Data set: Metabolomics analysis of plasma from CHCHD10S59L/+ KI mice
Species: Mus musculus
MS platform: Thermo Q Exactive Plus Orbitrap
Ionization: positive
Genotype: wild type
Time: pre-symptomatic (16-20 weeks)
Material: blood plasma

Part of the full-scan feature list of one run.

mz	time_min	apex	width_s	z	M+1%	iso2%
100.113	0.03	3.1e5	13	-	-	-
120.102	0.10	3.3e5	4	1	8	-
130.159	0.19	4.2e5	4	-	-	-
120.102	0.19	3.3e5	4	-	-	-
130.159	0.27	4.4e5	3	-	-	-
120.102	0.27	3.1e5	3	1	9	-
83.061	0.33	1.6e6	65	1	5	-
120.102	0.38	3.4e5	16	-	-	-
130.160	0.39	4.6e5	8	-	-	-
123.100	0.42	3.1e5	10	-	-	-
102.128	0.48	5.4e5	17	-	-	-
75.101	0.49	6.4e5	14	-	-	-
111.092	0.50	6.5e5	22	-	-	-
123.100	0.53	3.2e5	2	-	-	-
72.082	0.57	3.4e5	33	-	-	-
130.160	0.59	4.7e5	15	-	-	-
75.101	0.59	4.6e5	4	-	-	-
120.102	0.61	3.2e5	6	-	-	-
75.101	0.63	4.0e5	2	-	-	-
102.092	0.66	3.7e5	40	-	-	-
75.101	0.66	3.8e5	6	-	-	-
124.087	0.68	5.4e5	9	-	-	-
149.024	0.68	3.6e5	28	-	-	-
75.101	0.76	3.6e5	6	-	-	-
130.160	0.88	4.9e5	16	-	-	-
124.087	0.91	5.0e5	25	-	-	-
102.128	0.91	3.1e5	11	-	-	-
102.092	0.92	3.6e5	14	-	-	-
120.102	0.93	3.5e5	24	-	-	-
668.077	0.96	4.6e5	3	1	50	13
111.092	0.97	3.2e5	8	-	-	-
666.061	0.97	4.1e5	5	1	49	-
123.100	0.99	3.8e5	34	-	-	-
257.082	1.01	4.1e5	3	1	17	-
151.097	1.01	3.1e5	29	-	-	-
323.128	1.01	4.1e5	3	1	12	-
271.061	1.02	3.3e5	4	1	15	-
255.066	1.03	8.9e5	4	1	17	-
285.077	1.03	6.3e5	4	1	17	-
323.059	1.04	3.1e5	3	1	21	-
235.093	1.05	3.6e5	3	1	9	21
133.053	1.06	3.1e5	2	-	-	-
335.023	1.06	6.1e5	3	1	19	-
134.061	1.07	1.3e6	3	1	8	-
387.066	1.08	1.1e6	3	1	21	-
766.659	1.10	4.0e5	3	1	54	-
693.548	1.10	5.4e5	3	-	-	-
679.569	1.10	4.7e5	3	-	-	-
364.343	1.10	3.4e5	4	-	-	-
792.674	1.10	3.3e5	3	1	50	-
790.659	1.10	3.0e5	3	1	47	-
696.597	1.11	1.6e6	3	1	48	-
768.581	1.11	1.6e6	3	1	52	-
663.574	1.11	1.2e6	3	1	54	17
319.285	1.11	8.3e5	5	1	17	-
636.559	1.11	5.5e5	3	1	53	-
575.506	1.11	4.2e5	3	1	43	-
737.594	1.11	3.9e5	3	-	-	-
764.643	1.11	3.9e5	3	1	45	-
684.560	1.11	3.5e5	3	-	-	-
687.574	1.11	3.4e5	3	1	47	-
698.611	1.11	2.3e6	3	1	46	12
740.549	1.11	1.3e6	3	1	45	21
336.312	1.11	6.8e5	5	1	28	-
416.269	1.11	4.7e5	4	-	-	-
634.543	1.11	4.3e5	3	1	35	-
577.521	1.11	3.7e5	3	1	44	-
682.545	1.11	3.6e5	3	-	-	-
714.606	1.11	3.6e5	3	1	48	-
610.543	1.11	3.6e5	3	1	42	-
658.544	1.11	3.3e5	3	-	-	-
633.511	1.11	3.3e5	3	-	-	-
702.216	1.11	3.2e5	2	1	63	48
685.561	1.11	3.2e5	3	-	-	-
666.371	1.11	3.1e5	2	-	-	-
869.377	1.12	1.1e6	3	-	-	-
371.359	1.12	1.7e6	6	1	10	-
801.556	1.12	1.1e6	3	1	49	17
632.397	1.12	1.1e6	3	1	45	-
736.590	1.12	7.2e5	4	-	-	-
677.553	1.12	6.2e5	4	1	43	-
738.605	1.12	5.7e5	3	1	49	-
574.542	1.12	3.9e5	3	1	38	-
631.496	1.12	3.8e5	3	-	-	-
770.593	1.12	3.8e5	5	1	36	-
722.609	1.12	3.0e5	3	1	56	-
680.483	1.13	6.0e5	4	-	-	-
536.167	1.13	4.2e5	2	1	47	-
640.518	1.13	4.0e5	3	-	-	-
615.370	1.13	1.7e6	3	1	42	9
754.601	1.13	6.6e5	4	1	59	-
628.197	1.13	4.3e5	2	1	53	36
610.186	1.13	3.1e5	2	-	-	-
638.339	1.13	1.8e6	3	1	38	10
682.366	1.13	1.2e6	3	1	37	-
618.569	1.13	5.5e5	3	1	35	-
719.564	1.13	4.7e5	4	-	-	-
223.064	1.13	4.2e5	3	-	-	-
666.533	1.13	4.1e5	3	1	54	-
752.584	1.13	3.4e5	3	-	-	-
